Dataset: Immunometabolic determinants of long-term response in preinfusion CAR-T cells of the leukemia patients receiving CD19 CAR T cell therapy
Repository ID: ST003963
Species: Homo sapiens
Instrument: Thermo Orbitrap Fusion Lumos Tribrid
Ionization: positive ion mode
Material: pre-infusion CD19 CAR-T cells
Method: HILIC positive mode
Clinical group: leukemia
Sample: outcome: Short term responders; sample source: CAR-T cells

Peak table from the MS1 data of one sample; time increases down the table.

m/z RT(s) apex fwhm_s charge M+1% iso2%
117.1134 345 8.5e5 6 1 5 -
153.0902 345 8.1e5 5 1 5 32
173.0331 345 5.4e5 3 - - -
156.0066 345 3.0e5 3 - - -
531.2063 345 2.3e5 3 1 13 63
175.0286 345 2.2e5 3 - - -
214.0597 345 2.0e5 3 - - -
341.1498 345 1.7e5 3 - - -
237.0474 345 1.7e5 3 - - -
291.1076 345 1.6e5 3 - - -
247.1200 345 1.6e5 3 - - -
343.1468 345 1.5e5 3 - - -
197.0332 345 1.3e5 3 - - -
529.2091 345 1.3e5 3 - - -
437.1766 345 1.2e5 3 - - -
435.1795 345 1.1e5 8 - - -
249.1170 345 1.0e5 3 - - -
158.0020 345 1.0e5 3 - - -
281.0767 345 9.1e4 5 - - -
87.0916 346 2.9e5 2 - - -
396.9198 346 9.3e4 2 - - -
131.1178 348 7.5e5 6 - - -
83.0603 348 4.8e5 5 - - -
81.0447 349 2.8e5 72 - - -
100.0867 349 1.3e5 5 - - -
244.0929 349 9.9e4 7 - - -
191.0486 350 2.0e5 5 - - -
581.8856 350 1.8e5 5 - - -
503.9082 350 1.8e5 3 - - -
266.0749 350 1.1e5 6 - - -
235.0124 350 9.9e4 6 - - -
432.1798 350 9.8e4 12 - - -
232.1545 350 1.2e5 5 - - -
130.1590 351 9.4e5 7 - - -
114.1025 351 2.8e5 3 - - -
214.9838 351 1.2e5 10 - - -
209.0129 352 9.8e4 12 - - -
503.9082 352 1.3e5 5 1 44 -
97.0759 353 4.3e5 20 - - -
208.9344 353 1.7e5 28 - - -
200.9682 353 1.1e5 17 - - -
101.0709 353 9.1e5 6 - - -
83.0603 353 6.0e5 8 - - -
134.1175 353 1.1e5 5 - - -
71.0603 354 2.5e5 4 - - -
230.9166 354 1.4e5 17 - - -
371.1012 354 9.5e4 156 - - -
210.1003 354 1.3e5 20 - - -
352.2150 354 1.2e5 51 - - -
140.1182 354 9.7e4 7 - - -
118.1226 355 3.6e5 6 - - -
80.9478 355 2.6e5 12 - - -
120.1019 357 3.2e5 5 - - -
367.0941 357 1.6e5 13 - - -
116.0818 357 1.4e5 5 - - -
258.9860 357 1.2e5 6 - - -
118.0651 358 5.8e5 3 - - -
108.0524 358 4.7e5 4 - - -
111.0552 359 2.2e5 69 - - -
506.2165 360 1.0e5 23 - - -
121.0877 360 5.1e5 8 - - -
89.0345 360 3.0e5 11 - - -
167.0799 360 2.2e5 5 - - -
422.1958 361 3.1e5 10 1 28 -
327.0082 361 1.7e5 149 - - -
108.0524 361 9.6e5 3 - - -
395.1958 361 5.0e5 9 1 19 -
121.0788 361 4.6e5 5 - - -
145.0841 361 3.9e5 9 - - -
191.0896 361 2.1e5 8 - - -
225.2162 361 1.8e5 9 - - -
133.0558 361 1.7e5 6 - - -
372.9791 361 1.1e5 15 - - -
167.0814 362 9.0e5 9 - - -
101.0709 362 8.1e5 12 - - -
252.0197 362 7.6e5 37 1 11 -
205.0971 362 2.4e5 5 - - -
167.1028 362 2.4e5 8 - - -
247.0939 362 2.0e5 21 - - -
350.9715 362 1.8e5 12 - - -
466.2326 362 1.2e5 8 - - -
581.1650 362 1.2e5 8 - - -
245.0669 362 1.2e5 9 - - -
249.0802 362 1.1e5 12 - - -
372.1223 362 1.1e5 8 - - -
348.9789 362 1.0e5 7 - - -
92.0574 362 6.5e5 7 - - -
399.1179 362 4.7e5 8 1 25 -
393.1011 362 3.3e5 9 1 27 -
188.0707 362 2.5e5 5 - - -
229.0038 362 2.3e5 34 - - -
165.0511 362 1.8e5 21 - - -
106.0732 362 1.7e5 8 - - -
528.1984 362 1.5e5 15 - - -
431.1644 362 1.5e5 11 - - -
182.0813 362 1.3e5 11 - - -
326.9709 362 1.1e5 15 - - -
186.9931 362 1.0e5 12 - - -
158.9727 362 1.0e5 6 - - -
149.0789 362 9.9e4 8 - - -
